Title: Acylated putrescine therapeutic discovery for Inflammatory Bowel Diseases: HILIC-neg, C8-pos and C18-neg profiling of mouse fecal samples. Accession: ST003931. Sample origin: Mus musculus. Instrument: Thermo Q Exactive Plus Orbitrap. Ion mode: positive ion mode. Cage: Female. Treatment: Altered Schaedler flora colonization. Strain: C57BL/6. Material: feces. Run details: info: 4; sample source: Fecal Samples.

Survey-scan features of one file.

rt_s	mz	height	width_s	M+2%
300	377.325	5.2e5	11	-
300	417.278	4.0e5	8	-
300	556.406	2.9e5	7	-
300	289.273	4.4e5	6	-
300	402.267	3.5e5	8	-
301	578.419	2.6e5	7	-
301	600.432	5.7e5	6	-
302	578.920	1.9e5	6	-
302	372.347	4.6e5	10	-
302	459.344	5.2e5	5	-
302	346.278	5.0e5	9	-
302	368.259	4.4e5	8	-
302	437.362	3.6e5	5	-
302	328.267	7.8e5	13	-
302	322.271	4.0e5	5	-
302	636.442	2.0e5	5	-
302	385.379	2.0e5	7	-
303	348.274	3.2e5	4	-
303	365.267	2.5e5	4	-
303	318.182	1.8e5	4	-
303	480.308	5.2e5	5	-
303	371.101	3.5e5	7	19
303	724.492	1.9e5	6	-
303	391.183	2.1e5	5	-
303	614.429	1.9e5	6	-
304	388.393	2.9e5	3	-
304	703.508	1.9e5	5	-
304	379.320	1.8e5	3	-
304	301.214	8.7e5	3	-
304	317.179	8.0e5	4	-
304	323.196	7.0e5	4	-
304	453.154	2.9e5	4	-
304	257.261	2.3e5	3	-
304	399.182	2.0e5	4	-
305	511.520	8.7e5	5	7
305	385.166	4.8e5	5	-
305	748.005	3.4e5	6	-
305	294.219	3.3e5	4	-
305	428.373	6.1e5	4	-
305	287.306	5.8e5	6	-
305	449.154	4.9e5	9	-
305	252.046	2.8e5	8	-
305	681.494	2.1e5	5	-
305	533.502	7.4e5	3	-
305	391.321	4.7e5	7	-
306	354.336	5.7e5	6	-
306	413.303	2.5e5	7	-
308	427.303	2.8e5	4	-
308	609.526	1.8e5	5	-
308	270.279	8.2e5	5	-
308	519.356	1.8e5	3	-
309	608.523	4.9e5	5	-
309	600.325	2.6e5	3	-
309	449.303	2.3e5	4	-
309	469.672	2.1e5	3	-
309	513.681	2.4e5	4	-
309	594.308	2.0e5	3	-
309	679.418	1.8e5	3	-
309	484.348	2.2e5	4	-
309	349.237	4.3e5	6	-
310	567.352	1.1e6	4	-
310	718.006	2.8e5	5	-
310	673.479	5.5e5	5	-
310	695.491	4.5e5	5	-
310	470.007	1.8e5	3	-
310	407.316	4.1e5	4	-
310	770.519	2.4e5	5	-
310	723.555	2.2e5	2	-
310	379.262	1.0e6	3	-
310	485.271	5.3e5	2	-
310	431.352	5.1e5	6	-
310	393.278	4.3e5	2	-
310	403.281	2.4e5	3	-
310	674.460	1.9e5	3	-
310	396.277	1.8e5	2	-
310	585.928	1.8e5	1	-
311	389.326	8.7e5	5	-
311	673.981	4.0e5	6	-
311	565.227	3.1e5	2	-
311	505.206	2.5e5	1	-
311	480.317	7.4e5	2	-
311	483.224	6.9e5	3	-
311	662.502	2.6e5	1	-
311	709.540	1.1e6	2	-
311	651.466	1.1e6	5	-
311	371.295	7.0e5	2	-
311	482.361	5.8e5	3	-
311	399.326	5.4e5	3	-
311	497.240	5.0e5	2	-
311	397.273	4.9e5	2	-
311	381.300	4.6e5	2	-
311	629.954	4.2e5	5	-
311	650.539	3.9e5	2	-
311	409.310	3.2e5	4	-
311	708.543	2.8e5	2	-
312	548.371	4.7e5	2	-
312	813.501	4.3e5	2	-
312	551.211	3.9e5	2	-
312	689.583	8.6e5	8	-
312	452.373	5.3e5	3	-
312	443.315	4.9e5	3	-
312	413.306	4.3e5	2	-
312	694.539	3.6e5	1	-
312	1044.792	7.3e5	3	-
312	629.453	5.7e5	5	-
313	416.239	6.7e5	4	-
313	371.239	6.1e5	2	-
313	1043.789	9.3e5	7	-
314	710.012	9.7e5	3	-
314	747.519	8.0e5	6	-
315	760.532	1.0e6	4	-
316	707.503	1.0e6	7	-
316	655.336	1.0e6	6	-
316	669.547	7.6e5	8	-
316	413.306	4.7e5	3	-
317	283.283	5.3e5	2	-
317	533.028	4.1e5	3	-
317	356.352	3.4e5	4	-
318	728.603	9.5e5	4	-
318	416.240	8.8e5	2	-
318	289.293	4.1e5	32	-
318	662.502	2.9e5	2	-
318	496.421	5.4e5	5	-
318	408.368	4.1e5	5	-
318	452.394	7.5e5	3	-
318	652.539	5.5e5	2	-
318	533.362	3.6e5	2	-
319	480.316	7.1e5	5	-
319	483.224	6.8e5	4	-
319	422.256	4.2e5	2	-
319	699.593	3.4e5	3	-
319	799.039	2.5e5	2	-
319	708.543	2.4e5	2	-
319	497.240	4.5e5	3	-
319	371.238	3.4e5	4	-
319	340.393	3.3e5	3	-
319	505.206	2.0e5	1	-
319	387.326	1.0e6	6	-
319	726.605	8.9e5	3	-
319	392.288	3.7e5	33	-
319	538.704	3.4e5	2	-
319	354.337	2.2e5	9	-
320	283.263	8.9e5	5	-
320	485.271	4.2e5	4	-
320	441.253	3.6e5	2	-
320	279.159	2.9e5	33	-
320	248.245	2.9e5	4	-
320	481.319	2.8e5	2	-
320	768.539	2.6e5	2	-
320	683.483	2.5e5	2	-
320	672.526	2.2e5	2	-
320	465.280	1.9e5	1	-
320	716.549	8.2e5	5	-
320	393.336	8.1e5	4	-
320	719.551	4.4e5	4	-
320	725.015	3.3e5	4	-
320	677.553	3.0e5	2	-
320	553.379	2.8e5	3	-
320	413.342	2.3e5	5	-
320	554.048	2.2e5	3	-
320	502.374	2.0e5	17	-
320	567.352	5.7e5	4	-
320	738.606	4.9e5	2	-
320	735.576	3.8e5	4	-
320	397.273	3.7e5	4	-
320	489.020	3.1e5	1	-
321	540.447	4.3e5	4	-
321	467.279	4.1e5	4	-
321	423.289	3.3e5	3	-
321	578.437	1.9e5	3	-
321	414.338	7.6e5	4	-
321	364.342	2.9e5	4	-
321	592.365	2.4e5	2	-
321	547.704	2.2e5	3	-
321	506.360	4.5e5	4	-
321	553.714	3.3e5	5	-
321	303.289	2.8e5	3	-
321	383.296	2.1e5	3	-
321	636.962	2.0e5	7	-
321	703.503	1.9e5	4	-
321	675.487	1.8e5	3	-
321	680.487	5.7e5	6	-
321	399.327	3.5e5	5	-
321	754.619	3.4e5	6	-
321	717.460	2.9e5	3	-
321	579.510	2.1e5	4	-
321	752.619	1.9e5	4	-
322	464.314	1.1e6	4	-
322	649.472	7.0e5	4	-
322	508.377	3.1e5	2	-
322	658.976	2.7e5	5	-
322	378.266	8.1e5	5	-
322	395.256	5.5e5	13	-
322	427.390	4.1e5	3	-
322	743.562	3.9e5	4	-
322	389.305	3.8e5	4	-
322	351.229	2.7e5	5	-
322	636.461	2.5e5	5	-
322	951.694	2.4e5	4	-
322	285.242	2.5e5	14	-
